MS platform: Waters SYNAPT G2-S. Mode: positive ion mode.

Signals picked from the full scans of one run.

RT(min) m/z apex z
6.69 221.154 1.4e3 -
6.69 177.128 1.0e3 -
6.69 301.144 8.1e2 -
6.69 553.262 8.0e2 -
6.69 149.133 7.6e2 -
6.75 147.118 1.5e3 -
6.75 237.186 1.1e3 -
6.75 193.123 1.0e3 -
6.75 307.190 1.0e3 -
6.75 207.175 9.1e2 -
6.75 291.159 8.2e2 -
6.75 249.185 6.7e2 -
6.75 217.159 6.3e2 -
6.83 465.210 1.5e3 -
6.83 319.191 1.5e3 -
6.83 589.299 1.5e3 -
6.83 203.144 1.4e3 -
6.83 353.195 1.4e3 -
6.83 414.271 8.3e2 -
6.83 137.097 8.3e2 -
6.83 205.123 7.9e2 -
6.83 533.235 7.5e2 -
6.89 347.184 1.6e3 -
6.89 323.183 1.6e3 -
6.89 463.193 1.5e3 -
6.89 189.165 1.4e3 -
6.89 309.205 1.2e3 -
6.89 317.137 1.2e3 -
6.89 351.179 1.2e3 -
6.89 438.184 1.2e3 -
6.89 409.221 1.1e3 -
6.89 537.265 7.5e2 -
6.89 345.169 7.5e2 -
6.89 273.186 6.4e2 -
6.89 425.217 5.9e2 -
6.89 421.221 4.8e2 -
7.03 128.063 1.2e3 -
7.03 185.133 1.2e3 -
7.03 207.138 9.2e2 -
7.03 377.194 8.5e2 -
7.03 343.190 7.3e2 -
7.03 143.086 3.8e2 -
7.11 233.079 1.1e3 -
7.11 117.960 6.9e2 -
7.11 140.994 5.9e2 -
7.11 351.215 5.5e2 -
7.11 523.291 5.3e2 -
7.11 191.144 3.6e2 -
7.11 163.112 3.4e2 -
7.23 419.242 1.1e3 -
7.23 471.257 6.1e2 -
7.23 479.270 5.8e2 -
7.23 319.228 5.0e2 -
7.31 370.205 8.9e2 -
7.31 339.179 7.5e2 -
7.31 158.154 4.6e2 -
7.31 267.194 4.5e2 -
7.31 288.921 3.3e2 -
7.31 156.891 2.7e2 -
7.36 373.200 1.1e3 -
7.36 495.258 9.6e2 -
7.36 125.988 6.9e2 -
7.36 277.180 4.6e2 -
7.36 249.149 3.0e2 -
7.36 259.131 2.6e2 -
7.36 220.935 2.1e2 -
7.44 419.204 1.7e3 -
7.44 319.190 1.0e3 -
7.44 519.257 5.7e2 -
7.44 291.196 4.4e2 -
7.44 301.215 3.1e2 -
7.44 271.152 2.8e2 -
7.44 295.189 2.8e2 -
7.50 102.955 5.6e2 -
7.50 353.195 4.1e2 -
7.50 175.113 2.6e2 -
7.58 449.253 1.6e3 -
7.58 245.080 1.5e3 -
7.58 493.278 1.5e3 -
7.58 405.226 1.2e3 -
7.58 112.968 4.3e2 -
7.58 101.965 3.0e2 -
7.64 135.045 1.2e3 -
7.64 323.184 1.2e3 -
7.64 280.098 4.0e2 -
7.69 464.285 1.4e3 1
7.69 417.219 1.1e3 -
7.69 357.204 9.5e2 -
7.69 504.275 6.7e2 1
7.69 329.173 6.4e2 -
7.69 339.251 5.1e2 -
7.69 335.224 2.9e2 -
7.69 507.295 2.5e2 -
7.77 367.210 1.7e3 -
7.77 464.281 1.7e3 1
7.77 187.129 4.3e2 -
7.77 193.128 3.4e2 -
7.77 230.146 1.9e2 -
7.77 167.988 1.7e2 -
7.83 421.220 9.2e2 -
7.83 293.173 5.9e2 -
7.83 133.932 2.3e2 -
7.91 526.263 1.1e3 -
7.91 251.164 7.6e2 -
7.91 235.169 5.9e2 -
7.91 311.222 4.5e2 -
7.91 153.067 1.8e2 -
7.97 453.167 5.4e2 -
7.97 291.194 5.2e2 -
7.97 305.210 3.1e2 -
7.97 414.277 2.5e2 -
8.04 357.203 7.7e2 -
8.04 174.128 5.4e2 -
8.04 245.153 4.4e2 -
8.04 143.960 3.9e2 -
8.04 145.104 3.5e2 -
8.04 331.187 3.0e2 -
8.10 325.199 4.5e2 -
8.10 140.998 2.9e2 -
8.10 107.086 1.6e2 -
8.16 375.215 1.2e3 -
8.16 286.312 9.2e2 -
8.16 351.215 7.1e2 -
8.16 199.182 6.1e2 -
8.16 259.168 5.0e2 -
8.16 243.886 2.9e2 -
8.24 367.246 9.9e2 -
8.24 317.211 5.8e2 -
8.24 182.059 2.5e2 -
8.24 104.956 1.6e2 -
8.29 249.184 1.7e3 1
8.29 241.178 1.3e3 -
8.29 436.345 9.0e2 1
8.29 273.096 4.1e2 -
8.29 143.982 3.4e2 -
8.29 357.148 3.3e2 -
8.29 105.955 3.3e2 -
8.37 329.209 1.6e3 -
8.37 327.194 1.2e3 -
8.37 321.204 6.5e2 -
8.37 156.043 6.0e2 -
8.37 401.152 5.0e2 -
8.37 185.115 4.8e2 -
8.37 201.075 3.0e2 -
8.37 311.258 2.5e2 -
8.43 724.921 8.7e2 -
8.43 230.142 4.8e2 -
8.43 165.992 4.8e2 -
8.51 133.065 1.6e3 -
8.51 293.209 1.1e3 -
8.51 117.961 1.0e3 -
8.51 261.132 4.5e2 -
8.51 132.056 3.2e2 -
8.57 537.305 1.1e3 -
8.57 134.071 8.3e2 -
8.57 126.961 6.3e2 -
8.57 144.983 3.7e2 -
8.63 124.965 1.6e3 -
8.63 593.329 7.2e2 -
8.71 395.240 1.4e3 -
8.77 669.419 1.4e3 -
8.77 575.995 7.0e2 -
8.85 277.214 1.3e3 -
8.85 569.313 6.4e2 -
8.85 657.373 6.1e2 -
8.85 319.225 4.9e2 -
8.90 545.289 1.2e3 -
8.90 613.339 9.4e2 -
8.90 177.113 7.1e2 -
8.90 100.511 6.6e2 -
9.04 676.395 1.1e3 -
9.04 475.302 8.5e2 -
9.10 550.431 1.7e3 -
9.10 345.237 1.2e3 -
9.18 448.272 1.4e3 -
9.18 489.822 5.7e2 -
9.24 721.505 9.5e2 -
9.24 285.203 4.5e2 -
9.24 576.413 3.4e2 -
9.32 389.266 1.2e3 -
9.32 305.246 1.2e3 -
9.32 377.266 4.4e2 -
9.38 413.288 9.4e2 -
9.38 236.167 5.1e2 -
9.38 242.848 4.8e2 -
9.38 310.836 3.5e2 -
9.46 536.165 1.5e3 -
9.46 429.261 1.2e3 -
9.46 443.222 1.0e3 -
9.46 289.155 6.9e2 -
9.46 559.093 6.7e2 -
9.46 622.471 6.2e2 -
9.46 541.121 5.6e2 -
9.46 114.093 4.1e2 -
9.46 236.999 4.1e2 -
9.46 338.341 3.3e2 -
9.52 575.412 1.3e3 -
9.52 373.229 1.0e3 -
9.52 691.495 9.9e2 1
9.52 319.260 6.2e2 -
9.52 570.457 3.8e2 -
9.52 352.104 3.2e2 -
9.58 301.076 1.7e3 -
9.58 373.234 1.5e3 -
9.58 467.298 1.5e3 -
9.58 360.244 1.5e3 -
9.58 473.325 9.9e2 -
9.58 114.067 9.1e2 -
9.58 329.232 6.7e2 -
9.58 350.254 5.1e2 -
9.66 171.100 1.5e3 -
9.66 252.877 8.8e2 -
9.66 331.213 6.8e2 -
9.66 382.318 6.6e2 -
9.66 333.277 5.3e2 -
9.66 151.098 4.5e2 -
9.66 308.208 3.8e2 -
9.66 152.082 2.8e2 -
9.72 200.864 1.7e3 -
9.72 609.361 1.5e3 -
9.72 236.168 8.7e2 -
9.72 359.106 8.7e2 -
9.72 393.297 7.2e2 -
9.72 220.113 7.1e2 -
9.72 207.111 7.1e2 -
9.72 411.121 4.1e2 -
9.72 165.139 3.9e2 -
9.72 277.104 3.8e2 -
9.72 404.825 3.7e2 -
9.72 734.810 3.4e2 -
9.80 379.113 1.3e3 -
9.80 481.314 1.3e3 -
9.80 166.085 1.3e3 -
9.80 266.174 1.2e3 -
9.80 447.102 1.0e3 -
9.80 216.837 8.2e2 -
9.80 221.076 5.3e2 -
9.80 399.249 4.9e2 -
9.80 303.106 4.6e2 -
9.80 104.072 3.9e2 -
9.80 421.148 3.7e2 -
9.86 261.110 1.7e3 -
9.86 343.075 1.6e3 -
9.86 395.089 8.7e2 -
9.86 463.077 8.1e2 -
9.86 174.082 5.9e2 -
9.86 284.824 4.4e2 -
9.86 302.080 4.2e2 -
9.86 333.335 4.1e2 -
9.86 456.840 3.7e2 -
9.86 611.188 3.2e2 -
9.86 145.107 3.0e2 -
9.94 633.456 1.3e3 -
9.94 268.851 7.9e2 -
9.94 336.838 7.0e2 -
9.94 421.233 6.6e2 -
9.94 226.160 5.2e2 -
9.94 398.242 4.6e2 -
9.94 333.153 4.5e2 -
9.94 231.124 4.2e2 -
9.94 255.059 4.1e2 -
9.94 556.770 3.7e2 -
9.94 190.098 3.5e2 -
9.94 271.115 3.4e2 -
9.94 592.814 3.2e2 -
9.94 279.159 2.9e2 -
9.99 282.222 1.2e3 -
9.99 637.394 1.1e3 -
9.99 457.326 7.8e2 -
9.99 175.133 4.6e2 -
9.99 663.454 4.0e2 -
9.99 533.222 3.9e2 -
9.99 185.890 3.8e2 -
9.99 719.531 3.3e2 -
9.99 357.114 3.3e2 -
9.99 352.813 3.3e2 -
9.99 194.130 3.1e2 -
9.99 437.207 2.7e2 -
9.99 178.160 2.1e2 -
10.05 262.181 5.5e2 -
10.05 329.193 5.4e2 -
10.05 385.234 4.5e2 -
10.05 251.126 4.4e2 -
10.05 164.144 4.3e2 -
10.05 216.132 3.9e2 -
10.05 465.318 3.4e2 -
10.05 465.174 3.0e2 -
10.05 692.837 3.0e2 -
10.13 230.147 6.1e2 -
10.13 176.119 6.1e2 -
10.13 455.336 5.3e2 -
10.13 377.210 5.3e2 -
10.13 449.200 5.0e2 -
10.13 132.080 4.2e2 -
10.13 235.131 4.2e2 -
10.13 286.952 4.1e2 -
10.13 153.114 3.7e2 -
10.13 376.219 3.0e2 -
10.13 312.362 2.5e2 -
10.19 366.141 6.1e2 -
10.19 284.331 4.0e2 -
10.19 443.186 3.2e2 -
10.19 155.155 3.0e2 -
10.19 309.204 2.9e2 -
10.19 299.110 2.9e2 -
10.27 441.320 1.4e3 -
10.27 187.127 1.3e3 -
10.27 647.476 5.2e2 -
10.27 150.978 4.8e2 -
10.27 598.831 4.7e2 -
10.27 376.260 3.1e2 -
10.27 549.195 2.3e2 -
10.33 339.288 1.0e3 -
10.33 274.172 5.8e2 -
10.33 786.823 5.5e2 -
10.33 457.273 5.4e2 -
10.33 128.955 3.6e2 -
10.33 338.108 3.0e2 -
10.33 540.797 2.9e2 -
10.41 213.147 1.2e3 -
10.41 650.849 7.9e2 -
10.41 381.110 6.8e2 -
10.41 320.864 6.3e2 -
10.41 136.022 5.2e2 -
10.41 493.350 5.2e2 -
10.41 750.783 5.1e2 -
10.41 734.805 5.1e2 -
10.41 776.795 5.0e2 -
10.41 360.363 4.3e2 -
10.41 427.209 4.2e2 -
10.41 347.131 4.0e2 -
10.41 422.882 3.7e2 -
10.41 844.777 3.6e2 -
10.41 352.806 3.2e2 -
10.41 388.393 3.0e2 -
10.41 676.775 2.8e2 -
10.41 399.307 2.6e2 -
10.47 199.181 1.2e3 -
10.47 261.132 1.2e3 -
10.47 230.249 1.1e3 -
10.47 259.117 5.6e2 -
10.47 304.300 5.5e2 -
10.47 245.136 5.5e2 -
10.47 181.096 2.7e2 -
10.47 706.134 2.3e2 -
10.47 524.827 2.2e2 -
10.52 201.074 1.5e3 -
10.52 522.385 1.1e3 -
10.52 152.119 6.4e2 -
10.52 125.072 6.4e2 -
10.52 702.864 5.8e2 -
10.52 719.523 4.7e2 -
10.52 489.195 4.4e2 -
10.52 270.978 3.7e2 -
10.52 179.119 2.9e2 -
10.60 705.509 1.1e3 -
10.60 243.122 9.8e2 -
10.60 566.889 8.5e2 -
10.60 405.174 7.7e2 -
10.60 137.072 3.9e2 -
10.60 634.869 3.5e2 -
10.60 375.250 3.5e2 -
10.60 540.802 3.2e2 -
10.60 153.068 3.0e2 -
10.60 353.210 3.0e2 -
10.60 831.683 2.6e2 -
10.66 498.900 9.3e2 -
10.66 149.023 6.4e2 -
10.66 718.828 5.7e2 -
10.66 734.815 5.1e2 -
10.66 402.358 4.9e2 -
10.66 373.221 4.8e2 -
10.66 441.355 4.6e2 -
10.66 329.157 4.5e2 -
10.66 495.311 4.2e2 -
10.66 318.125 4.1e2 -
10.66 188.119 2.6e2 -
10.74 409.272 1.4e3 -
10.74 313.163 6.1e2 -
10.74 164.119 5.2e2 -
10.74 759.219 4.8e2 1
10.74 287.147 3.9e2 -
10.74 273.133 3.8e2 -
10.74 259.152 3.3e2 -
10.74 152.083 2.8e2 -
10.74 166.110 2.3e2 -
10.74 264.847 1.9e2 -
10.80 239.090 8.5e2 -
10.80 377.121 5.5e2 -
10.80 165.103 4.3e2 -
10.80 190.098 3.7e2 -
10.80 677.493 3.5e2 -
10.80 361.243 3.4e2 -
10.80 271.158 2.8e2 -
10.80 272.194 2.8e2 -
10.80 265.141 2.1e2 -
10.80 293.209 1.9e2 -
10.88 779.153 7.3e2 1
10.88 780.146 6.7e2 1
10.88 758.222 5.4e2 -
